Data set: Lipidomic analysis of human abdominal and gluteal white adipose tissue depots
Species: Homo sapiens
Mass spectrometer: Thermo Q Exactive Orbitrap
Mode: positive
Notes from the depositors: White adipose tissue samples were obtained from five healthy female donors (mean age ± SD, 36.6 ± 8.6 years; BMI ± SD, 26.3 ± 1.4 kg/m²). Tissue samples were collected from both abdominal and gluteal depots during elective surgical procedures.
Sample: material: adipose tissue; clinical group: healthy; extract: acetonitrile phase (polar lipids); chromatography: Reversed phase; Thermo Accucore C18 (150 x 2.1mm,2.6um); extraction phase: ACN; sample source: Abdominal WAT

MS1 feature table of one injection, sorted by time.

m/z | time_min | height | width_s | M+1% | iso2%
786.5050 | 11.55 | 5.1e5 | 16 | - | -
692.5223 | 11.55 | 3.8e5 | 13 | - | -
880.5064 | 11.55 | 3.0e5 | 13 | 66 | -
786.7209 | 11.55 | 2.3e5 | 21 | - | -
948.4931 | 11.55 | 2.0e5 | 13 | - | -
1012.5426 | 11.60 | 1.9e5 | 19 | - | -
550.6296 | 11.60 | 1.8e5 | 24 | - | -
416.3745 | 11.60 | 1.7e5 | 243 | - | -
777.6089 | 11.60 | 8.9e4 | 16 | - | -
628.5029 | 11.60 | 8.0e4 | 27 | - | -
686.5600 | 11.64 | 2.2e5 | 19 | - | -
637.4692 | 11.64 | 1.2e5 | 253 | - | -
656.5826 | 11.64 | 9.4e4 | 65 | - | -
459.3035 | 11.64 | 9.1e4 | 59 | - | -
745.6241 | 11.69 | 2.4e5 | 11 | - | -
352.2468 | 11.69 | 1.3e5 | 438 | - | -
615.9572 | 11.69 | 8.1e4 | 21 | - | -
796.5251 | 11.73 | 4.2e5 | 13 | 52 | -
591.4612 | 11.73 | 1.9e5 | 11 | - | -
772.5432 | 11.73 | 1.6e5 | 46 | - | -
550.4180 | 11.73 | 1.4e5 | 84 | - | -
369.4294 | 11.73 | 1.0e5 | 340 | - | -
575.4669 | 11.73 | 9.3e4 | 21 | - | -
261.0929 | 11.73 | 7.8e4 | 21 | - | -
736.5279 | 11.78 | 2.5e5 | 11 | - | -
586.5048 | 11.78 | 1.4e5 | 13 | - | -
802.6209 | 11.78 | 1.1e5 | 13 | - | -
414.1837 | 11.78 | 9.7e4 | 27 | - | -
866.5868 | 11.78 | 9.2e4 | 11 | - | -
822.5985 | 11.78 | 8.1e4 | 16 | - | -
527.4048 | 11.78 | 7.6e4 | 46 | - | -
521.3827 | 11.82 | 4.6e5 | 121 | - | -
844.6079 | 11.82 | 4.0e5 | 16 | 54 | -
856.5084 | 11.82 | 2.5e5 | 13 | 46 | -
924.4953 | 11.82 | 1.3e5 | 13 | - | -
537.3576 | 11.82 | 1.2e5 | 118 | - | -
400.1820 | 11.82 | 7.6e4 | 26 | - | -
820.6226 | 11.86 | 5.0e5 | 32 | 68 | -
902.5864 | 11.86 | 1.9e5 | 13 | - | -
424.8976 | 11.86 | 8.9e4 | 37 | - | -
290.8670 | 11.86 | 8.1e4 | 24 | - | -
483.3423 | 11.86 | 7.9e4 | 27 | - | -
834.5609 | 11.91 | 3.7e5 | 19 | 51 | -
575.4928 | 11.91 | 2.8e5 | 13 | - | -
797.6556 | 11.91 | 2.6e5 | 35 | 66 | -
568.5797 | 11.91 | 1.6e5 | 13 | - | -
461.3285 | 11.91 | 1.3e5 | 299 | - | -
253.1804 | 11.91 | 8.7e4 | 40 | - | -
330.2645 | 11.91 | 7.3e4 | 27 | - | -
552.1992 | 11.91 | 7.1e4 | 26 | - | -
842.6080 | 11.91 | 7.1e4 | 13 | - | -
984.7080 | 11.95 | 1.3e5 | 19 | - | -
422.8828 | 11.95 | 1.2e5 | 27 | - | -
702.8654 | 11.95 | 1.1e5 | 29 | - | -
624.8483 | 11.95 | 1.1e5 | 29 | - | -
902.5491 | 11.95 | 1.1e5 | 13 | - | -
376.3069 | 11.95 | 1.1e5 | 350 | - | -
469.3939 | 11.95 | 8.4e4 | 35 | - | -
573.8508 | 11.95 | 7.3e4 | 13 | - | -
493.1230 | 11.95 | 7.3e4 | 24 | - | -
354.8953 | 11.95 | 7.1e4 | 13 | - | -
824.6166 | 12.00 | 3.7e5 | 22 | 45 | -
369.8883 | 12.00 | 9.0e4 | 27 | - | -
281.1745 | 12.00 | 8.6e4 | 13 | - | -
958.6911 | 12.04 | 2.7e5 | 11 | 56 | -
660.5582 | 12.04 | 2.1e5 | 19 | 37 | -
795.5751 | 12.04 | 1.8e5 | 11 | - | -
675.5193 | 12.09 | 2.0e5 | 40 | - | -
848.6537 | 12.09 | 1.6e5 | 24 | 55 | -
270.9781 | 12.09 | 1.2e5 | 51 | - | -
385.1793 | 12.09 | 9.0e4 | 37 | - | -
772.5212 | 12.13 | 3.2e5 | 16 | - | -
792.5538 | 12.13 | 2.4e5 | 11 | - | -
840.5740 | 12.13 | 2.0e5 | 16 | - | -
634.5425 | 12.13 | 1.7e5 | 11 | - | -
670.5641 | 12.13 | 1.6e5 | 27 | - | -
553.3916 | 12.13 | 8.5e4 | 200 | - | -
365.2781 | 12.18 | 2.9e5 | 44 | - | -
639.4980 | 12.18 | 2.6e5 | 14 | - | -
665.5136 | 12.18 | 2.4e5 | 22 | 43 | -
1132.7672 | 12.18 | 1.8e5 | 22 | - | -
339.2897 | 12.18 | 1.4e5 | 94 | - | -
717.3881 | 12.22 | 6.2e5 | 14 | 44 | -
822.6373 | 12.22 | 5.9e5 | 38 | 48 | -
584.5265 | 12.22 | 5.5e5 | 14 | - | -
814.4966 | 12.22 | 4.0e5 | 14 | - | -
605.4556 | 12.22 | 3.6e5 | 11 | - | -
932.4994 | 12.22 | 3.3e5 | 14 | 54 | -
744.1722 | 12.22 | 2.9e5 | 14 | - | -
822.5999 | 12.22 | 2.8e5 | 11 | 49 | -
745.1728 | 12.22 | 2.7e5 | 14 | 61 | -
822.5409 | 12.22 | 2.6e5 | 14 | - | -
881.5024 | 12.22 | 2.4e5 | 11 | - | -
854.4822 | 12.22 | 2.2e5 | 14 | - | -
960.7061 | 12.22 | 2.1e5 | 14 | - | -
836.5758 | 12.22 | 2.1e5 | 16 | - | -
1000.4879 | 12.22 | 1.8e5 | 14 | - | -
860.5765 | 12.22 | 1.8e5 | 14 | - | -
861.6204 | 12.22 | 1.7e5 | 11 | - | -
266.1731 | 12.22 | 1.7e5 | 113 | - | -
